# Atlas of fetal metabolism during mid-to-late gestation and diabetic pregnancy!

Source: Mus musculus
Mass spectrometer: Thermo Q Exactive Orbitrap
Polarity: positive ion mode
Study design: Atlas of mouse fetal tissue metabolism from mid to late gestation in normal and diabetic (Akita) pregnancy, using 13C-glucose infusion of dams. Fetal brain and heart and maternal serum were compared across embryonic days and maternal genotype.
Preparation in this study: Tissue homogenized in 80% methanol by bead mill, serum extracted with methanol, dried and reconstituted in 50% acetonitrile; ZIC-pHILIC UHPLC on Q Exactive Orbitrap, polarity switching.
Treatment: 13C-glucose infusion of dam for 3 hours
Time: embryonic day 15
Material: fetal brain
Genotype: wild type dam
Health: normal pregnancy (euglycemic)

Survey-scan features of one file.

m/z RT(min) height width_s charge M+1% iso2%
432.8853 11.78 6.3e3 56 - - -
184.9197 11.78 6.2e3 56 - - -
215.1635 11.78 5.8e3 49 - - -
215.0759 11.78 5.1e3 52 - - -
153.0907 11.78 4.7e3 38 - - -
236.1121 11.78 4.5e3 31 - - -
212.0600 11.84 8.3e4 66 - - -
164.9297 11.84 4.1e4 90 - - -
203.0062 11.84 3.0e4 128 - - -
161.1521 11.84 2.1e4 28 - - -
162.9287 11.84 1.9e4 90 - - -
207.1334 11.84 1.7e4 32 - - -
274.0561 11.84 1.3e4 80 - - -
297.9597 11.84 1.2e4 70 - - -
171.0877 11.84 8.8e3 59 - - -
118.0722 11.84 8.8e3 76 - - -
260.0098 11.84 8.0e3 97 - - -
96.9576 11.84 8.0e3 73 - - -
346.9809 11.84 7.1e3 35 - - -
226.9359 11.84 6.7e3 28 - - -
180.1015 11.84 6.3e3 63 - - -
220.1324 11.84 6.1e3 45 - - -
218.8948 11.84 5.0e3 17 - - -
137.9836 11.90 2.7e4 90 - - -
120.9722 11.90 2.3e4 73 - - -
203.9553 11.90 1.7e4 73 - - -
217.9495 11.90 1.7e4 101 - - -
160.1078 11.90 1.5e4 31 - - -
163.0324 11.90 1.4e4 87 - - -
277.0940 11.90 1.2e4 94 - - -
319.1600 11.90 1.0e4 32 - - -
396.9147 11.90 9.4e3 70 - - -
391.9594 11.90 9.0e3 73 - - -
184.8887 11.90 7.2e3 24 - - -
186.9115 11.90 6.5e3 59 - - -
318.9376 11.90 6.2e3 38 - - -
621.5679 11.90 6.0e3 17 - - -
150.0758 11.90 5.1e3 24 - - -
153.1271 11.90 5.1e3 52 - - -
171.1201 11.90 5.0e3 21 - - -
402.8751 11.90 4.8e3 31 - - -
179.0101 11.90 4.1e3 24 - - -
261.1202 11.96 3.7e4 97 - - -
223.9537 11.96 1.5e4 90 - - -
239.9635 11.96 5.9e3 24 - - -
143.0482 11.96 5.6e3 17 - - -
325.1594 12.02 6.6e4 31 1 13 -
128.9534 12.02 5.6e4 87 - - -
144.9271 12.02 2.7e4 80 - - -
168.9456 12.02 2.0e4 73 - - -
347.1412 12.02 1.6e4 28 - - -
203.0523 12.02 1.2e4 94 - - -
273.9592 12.02 8.6e3 63 - - -
180.9036 12.02 8.6e3 83 - - -
202.0682 12.02 7.5e3 56 - - -
104.0672 12.02 5.8e3 21 - - -
335.1567 12.02 5.6e3 17 - - -
380.8932 12.02 5.0e3 24 - - -
193.0944 12.07 6.5e4 63 - - -
209.0685 12.07 3.2e4 59 - - -
122.0063 12.07 2.9e4 94 - - -
186.9437 12.07 2.2e4 66 - - -
256.0582 12.07 2.0e4 90 - - -
202.9212 12.07 1.7e4 87 - - -
162.9066 12.07 1.1e4 28 - - -
203.1500 12.07 1.0e4 31 - - -
375.9367 12.07 9.0e3 80 - - -
274.9931 12.07 6.9e3 53 - - -
136.9495 12.07 6.8e3 59 - - -
126.0525 12.07 6.4e3 24 - - -
313.9823 12.07 5.9e3 38 - - -
275.0902 12.13 1.5e4 87 - - -
405.1983 12.13 1.1e4 101 - - -
291.0677 12.13 1.0e4 94 - - -
212.0328 12.13 9.5e3 90 - - -
219.9826 12.13 9.2e3 66 - - -
400.8861 12.13 8.8e3 73 - - -
166.9746 12.13 7.1e3 59 - - -
290.0336 12.13 6.6e3 73 - - -
197.0081 12.13 6.6e3 45 - - -
78.9562 12.13 5.3e3 28 - - -
261.1912 12.13 4.9e3 14 - - -
231.0687 12.25 2.9e4 14 - - -
198.0006 12.25 9.3e3 97 - - -
165.0701 12.25 7.5e3 77 - - -
188.9573 12.25 6.3e3 59 - - -
147.0644 12.30 1.9e5 20 - - -
191.0763 12.30 1.9e5 13 - - -
250.0502 12.30 9.3e4 137 - - -
84.0809 12.30 5.9e4 17 - - -
209.0743 12.30 4.8e4 17 - - -
251.1344 12.30 4.4e4 16 - - -
185.0682 12.30 4.2e4 13 - - -
210.1080 12.30 3.2e4 16 - - -
267.1121 12.30 3.0e4 16 - - -
337.1810 12.30 2.8e4 13 - - -
315.1867 12.30 2.7e4 20 - - -
236.0725 12.30 2.5e4 485 - - -
363.0452 12.30 2.4e4 47 - - -
226.0856 12.30 2.0e4 43 - - -
266.0779 12.30 1.8e4 47 - - -
173.1282 12.30 9.4e3 111 - - -
217.1791 12.30 6.5e3 100 - - -
147.1589 12.36 1.9e5 13 - - -
147.0940 12.36 1.8e5 20 - - -
212.0622 12.36 1.1e5 53 - - -
147.1361 12.36 5.6e4 27 - - -
512.1464 12.36 4.7e4 29 - - -
212.1244 12.36 4.5e4 10 - - -
147.1028 12.36 3.8e4 27 - - -
340.1886 12.36 3.1e4 23 - - -
317.2174 12.36 2.8e4 23 - - -
423.1817 12.36 2.0e4 36 - - -
306.0809 12.36 2.0e4 20 - - -
332.1845 12.36 1.7e4 91 - - -
229.1988 12.36 1.1e4 165 - - -
354.2839 12.36 8.8e3 97 - - -
137.1322 12.36 8.5e3 121 - - -
490.1639 12.41 1.5e5 26 1 22 -
212.0103 12.41 1.1e5 20 - - -
213.0938 12.41 8.1e4 50 - - -
380.1903 12.41 2.9e4 332 - - -
506.1280 12.41 2.8e4 29 - - -
204.1339 12.41 2.8e4 27 - - -
260.1711 12.41 2.7e4 30 - - -
385.2433 12.41 2.7e4 23 - - -
185.0763 12.41 2.4e4 30 - - -
225.0895 12.41 1.4e4 33 - - -
201.1118 12.41 1.3e4 40 - - -
394.1879 12.41 8.6e3 88 - - -
147.1063 12.46 1.8e5 27 - - -
191.1021 12.46 1.5e5 23 1 8 -
147.0909 12.46 1.1e5 13 - - -
84.0812 12.46 1.0e5 20 - - -
147.1046 12.46 7.2e4 27 - - -
129.1021 12.46 6.4e4 27 - - -
147.0875 12.46 6.4e4 26 - - -
73.9023 12.46 6.3e4 13 - - -
679.2680 12.46 6.1e4 20 1 30 -
147.1010 12.46 3.6e4 26 - - -
235.1169 12.46 3.3e4 607 - - -
147.0978 12.46 3.3e4 16 - - -
710.0748 12.46 3.2e4 23 - - -
492.1382 12.46 3.2e4 23 - - -
147.1385 12.46 3.2e4 26 - - -
321.9948 12.46 2.7e4 13 - - -
212.0742 12.46 2.7e4 53 - - -
262.0497 12.46 2.6e4 26 - - -
546.1577 12.46 2.5e4 20 - - -
129.0172 12.46 2.5e4 13 - - -
246.1331 12.46 2.2e4 36 - - -
813.2090 12.46 2.2e4 13 - - -
212.0690 12.46 2.0e4 33 - - -
128.0704 12.46 1.7e4 40 - - -
112.0757 12.46 1.5e4 43 - - -
703.0793 12.46 1.4e4 23 - - -
384.2201 12.46 1.2e4 60 - - -
130.1024 12.46 1.2e4 23 - - -
256.1750 12.46 1.2e4 50 - - -
104.0725 12.46 1.1e4 37 - - -
447.3452 12.46 1.1e4 88 - - -
439.2095 12.46 1.1e4 20 - - -
74.0236 12.46 9.4e3 16 - - -
253.1792 12.46 9.4e3 102 - - -
217.0814 12.46 9.2e3 34 - - -
250.1795 12.46 8.6e3 164 - - -
491.1507 12.46 7.9e3 23 - - -
147.1313 12.52 2.0e5 23 1 6 -
147.1603 12.52 1.9e5 17 1 7 -
492.1809 12.52 1.9e5 17 1 22 -
276.0705 12.52 1.7e5 20 1 16 -
212.1772 12.52 1.5e5 27 - - -
212.0861 12.52 1.3e5 36 - - -
212.1286 12.52 1.3e5 26 1 7 -
256.1647 12.52 1.3e5 594 - - -
286.0549 12.52 1.2e5 20 - - -
353.1179 12.52 1.2e5 20 1 18 -
212.0140 12.52 1.1e5 37 1 10 -
681.0996 12.52 1.1e5 17 1 23 -
194.0443 12.52 1.0e5 20 - - -
986.1948 12.52 1.0e5 17 1 40 -
212.0552 12.52 9.3e4 20 - - -
367.1335 12.52 8.2e4 23 - - -
258.0601 12.52 8.1e4 20 - - -
385.0715 12.52 6.5e4 30 - - -
533.1631 12.52 6.2e4 23 1 24 -
326.0890 12.52 5.2e4 20 1 34 -
981.2389 12.52 4.6e4 13 - - -
811.2271 12.52 3.6e4 20 - - -
130.0495 12.52 3.5e4 33 - - -
643.1444 12.52 3.5e4 20 - - -
876.2129 12.52 3.5e4 17 - - -
80.5182 12.52 3.1e4 20 - - -
212.0779 12.52 3.0e4 47 - - -
212.1354 12.52 2.9e4 43 - - -
348.0711 12.52 2.8e4 26 - - -
147.0869 12.52 2.7e4 23 - - -
212.0514 12.52 2.5e4 81 - - -
73.3518 12.52 2.5e4 13 - - -
216.6311 12.52 2.2e4 23 - - -
176.0336 12.52 2.1e4 13 - - -
84.0436 12.52 2.0e4 20 - - -
410.1754 12.52 1.9e4 14 - - -
87.0072 12.52 1.8e4 17 - - -
186.1233 12.52 1.7e4 70 - - -
166.0493 12.52 1.6e4 37 - - -
505.2196 12.52 1.4e4 23 - - -
207.0915 12.52 1.2e4 30 - - -
277.1984 12.52 1.1e4 256 - - -
118.0523 12.52 1.1e4 127 - - -
200.1640 12.52 9.8e3 350 - - -
909.2041 12.52 9.7e3 13 - - -
274.1752 12.52 9.4e3 110 - - -
114.0550 12.52 9.1e3 508 - - -
240.1701 12.52 9.1e3 240 - - -
245.1489 12.52 8.9e3 40 - - -
202.1068 12.52 8.5e3 148 - - -
310.0859 12.52 8.3e3 23 - - -
322.2282 12.57 9.6e4 23 - - -
147.0913 12.57 8.5e4 10 - - -
251.1594 12.57 7.5e4 23 1 22 15
687.1093 12.57 6.8e4 26 1 29 -
322.0956 12.57 6.6e4 20 - - -
571.1190 12.57 6.0e4 23 1 31 -
212.0581 12.57 4.9e4 43 - - -
322.0916 12.57 4.4e4 26 - - -
247.1775 12.57 2.7e4 20 - - -
567.2489 12.57 2.3e4 14 - - -
246.2838 12.57 2.2e4 23 - - -
344.2275 12.57 2.1e4 30 - - -
344.0358 12.57 1.9e4 20 - - -
422.0348 12.57 1.3e4 20 - - -
343.8913 12.57 1.3e4 14 - - -
667.1030 12.57 1.3e4 17 - - -
104.0822 12.57 1.2e4 23 - - -
344.1274 12.57 1.1e4 17 - - -
117.0659 12.57 1.1e4 207 - - -
118.1204 12.57 1.0e4 179 - - -
264.1585 12.57 9.2e3 123 - - -
174.1233 12.63 5.3e4 23 - - -
229.1539 12.63 5.2e4 27 - - -
401.0488 12.63 4.2e4 33 - - -
177.1019 12.63 3.9e4 43 - - -
382.1993 12.63 3.2e4 29 - - -
123.5942 12.63 3.0e4 23 - - -
490.1500 12.63 2.4e4 29 - - -
342.2014 12.63 2.2e4 29 - - -
423.0304 12.63 1.8e4 30 - - -
459.0478 12.63 1.3e4 23 - - -
154.0860 12.63 1.2e4 36 - - -
582.1889 12.63 1.2e4 14 - - -
300.1939 12.63 1.1e4 36 - - -
253.1467 12.63 9.3e3 74 - - -
201.1231 12.63 8.9e3 74 - - -
171.0883 12.63 8.6e3 138 - - -
315.1574 12.69 1.3e5 40 1 16 -
366.0394 12.69 1.3e5 37 1 12 -
212.1050 12.69 1.1e5 57 - - -
160.0752 12.69 3.5e4 43 - - -
257.1793 12.69 3.1e4 30 - - -
212.1156 12.69 2.6e4 54 - - -
246.2230 12.69 1.7e4 17 - - -
246.1402 12.69 1.5e4 20 - - -
464.0028 12.69 1.2e4 17 - - -
442.0215 12.69 1.2e4 13 - - -
212.1744 12.74 7.6e4 20 - - -
388.0212 12.74 3.1e4 20 - - -
407.0537 12.74 2.7e4 23 - - -
212.1394 12.74 2.0e4 99 - - -
382.0134 12.74 1.9e4 33 - - -
386.0736 12.74 1.4e4 26 - - -
464.0169 12.74 1.4e4 17 - - -
131.1065 12.74 1.0e4 611 - - -
191.0763 12.79 8.9e4 27 - - -
209.0744 12.79 2.6e4 30 - - -
231.0687 12.79 1.8e4 20 - - -
429.0356 12.79 1.1e4 17 - - -
218.1381 12.79 9.5e3 146 - - -
175.0588 12.86 1.5e5 13 1 9 -
212.1252 12.86 5.2e4 24 - - -
249.0665 12.86 1.5e4 17 - - -
289.0525 12.86 1.1e4 24 - - -
225.0514 12.86 6.2e3 17 - - -
175.1251 12.91 1.2e5 30 - - -
178.1285 12.91 5.7e4 30 1 19 -
70.0649 12.91 3.2e4 17 - - -
212.1797 12.91 2.7e4 23 - - -
176.1465 12.91 1.8e4 34 - - -
284.1959 12.91 1.5e4 63 - - -
118.1001 12.91 9.5e3 121 - - -
186.1119 12.91 8.3e3 344 - - -
180.1015 12.91 8.1e3 150 - - -
169.0856 12.91 8.0e3 160 - - -
99.0555 12.91 7.9e3 357 - - -
150.0759 12.91 7.9e3 129 - - -
73.0653 12.91 6.6e3 347 - - -
174.1488 12.91 6.4e3 30 - - -
190.9570 12.91 6.2e3 285 - - -
164.0665 12.97 1.8e5 429 1 13 16
386.2055 12.97 1.4e5 27 1 13 -
158.0921 12.97 1.3e5 30 1 8 -
146.1649 12.97 1.1e5 451 1 8 -
123.0403 12.97 1.0e5 496 1 13 15
238.1141 12.97 4.7e4 24 - - -
257.1522 12.97 4.4e4 30 - - -
219.1080 12.97 3.9e4 27 - - -
295.0767 12.97 2.4e4 24 - - -
213.0741 12.97 2.3e4 20 - - -
130.0974 12.97 2.2e4 27 - - -
253.0955 12.97 2.1e4 27 - - -
349.2293 12.97 2.0e4 13 - - -
254.0916 12.97 2.0e4 27 - - -
157.1081 12.97 1.6e4 13 - - -
212.1187 12.97 1.5e4 37 - - -
391.0513 12.97 1.3e4 27 - - -
179.0901 12.97 1.3e4 20 - - -
354.0346 12.97 1.1e4 62 - - -
192.1670 12.97 9.9e3 86 - - -
198.0967 12.97 9.6e3 17 - - -
187.1074 12.97 9.2e3 89 - - -
198.1230 12.97 9.0e3 378 - - -
87.0787 12.97 8.9e3 20 - - -
240.1117 12.97 8.2e3 17 - - -
213.1231 12.97 6.6e3 44 - - -
314.1785 12.97 6.4e3 30 - - -
570.9964 12.97 6.0e3 24 - - -
175.1783 13.02 1.3e5 17 1 11 -
219.0822 13.02 9.2e4 24 - - -
175.1083 13.02 5.6e4 37 - - -
175.1060 13.02 4.4e4 27 - - -
175.1491 13.02 4.0e4 30 - - -
237.0804 13.02 2.5e4 27 - - -
371.2113 13.02 1.6e4 13 - - -
396.9127 13.02 1.1e4 279 - - -
259.0745 13.02 1.0e4 23 - - -
206.1020 13.02 8.0e3 333 - - -
175.1448 13.08 1.8e5 27 1 8 -
175.1334 13.08 3.4e4 30 - - -
220.9245 13.08 2.1e4 167 - - -
235.0560 13.08 1.1e4 17 - - -
243.0737 13.08 1.1e4 96 - - -
180.9037 13.08 8.0e3 157 - - -
242.1571 13.08 7.7e3 347 - - -
118.1010 13.08 7.6e3 34 - - -
342.1688 13.08 6.8e3 320 - - -
115.0754 13.08 6.8e3 341 - - -
415.2099 13.08 6.7e3 34 - - -
184.1332 13.08 6.3e3 47 - - -
260.0099 13.08 5.3e3 83 - - -
255.0967 13.13 7.5e4 34 1 14 -
275.0901 13.13 1.9e4 275 - - -
709.9326 13.13 1.2e4 41 - - -
264.1584 13.13 8.6e3 306 - - -
354.2838 13.13 6.4e3 37 - - -
175.1804 13.19 1.7e5 24 - - -
175.0593 13.19 8.4e4 20 - - -
175.1037 13.19 2.7e4 20 - - -
212.0747 13.19 1.5e4 27 - - -
217.9494 13.19 1.3e4 254 - - -
391.9593 13.19 1.1e4 86 - - -
95.0607 13.19 8.4e3 381 - - -
336.9139 13.19 8.4e3 17 - - -
196.1174 13.19 8.3e3 310 - - -
313.9823 13.19 7.9e3 240 - - -
188.9413 13.19 5.2e3 34 - - -
212.1757 13.25 7.0e4 27 - - -
142.9478 13.25 6.0e4 215 - - -
203.0061 13.25 2.4e4 163 - - -
163.0325 13.25 2.1e4 306 - - -
274.0561 13.25 1.9e4 282 - - -
322.9092 13.25 1.1e4 100 - - -
202.1068 13.25 8.5e3 66 - - -
318.9376 13.25 8.1e3 237 - - -
176.9612 13.25 7.7e3 125 - - -
332.0526 13.25 7.2e3 100 - - -
216.1227 13.25 6.0e3 234 - - -
268.8926 13.25 5.7e3 41 - - -
157.1696 13.25 5.6e3 34 - - -
161.9984 13.25 5.6e3 157 - - -
157.0856 13.25 5.5e3 303 - - -
177.1481 13.25 5.2e3 31 - - -
175.1415 13.30 5.2e4 21 - - -
242.9987 13.30 9.4e3 212 - - -
180.0862 13.30 7.2e3 282 - - -
239.9317 13.30 7.0e3 299 - - -
271.2258 13.30 6.2e3 34 - - -
274.2730 13.30 6.1e3 80 - - -
249.1955 13.30 5.3e3 172 - - -
218.9837 13.36 1.3e4 233 - - -
177.0543 13.36 6.0e3 344 - - -
212.1262 13.42 6.1e4 14 - - -
189.1607 13.42 1.8e4 14 - - -
223.9537 13.42 1.3e4 188 - - -
400.8861 13.42 1.3e4 76 - - -
495.0823 13.42 9.2e3 14 - - -
222.9204 13.42 9.0e3 189 - - -
178.9858 13.42 8.0e3 111 - - -
193.0013 13.42 7.1e3 121 - - -
134.0446 13.42 6.3e3 289 - - -
154.0859 13.42 5.3e3 269 - - -
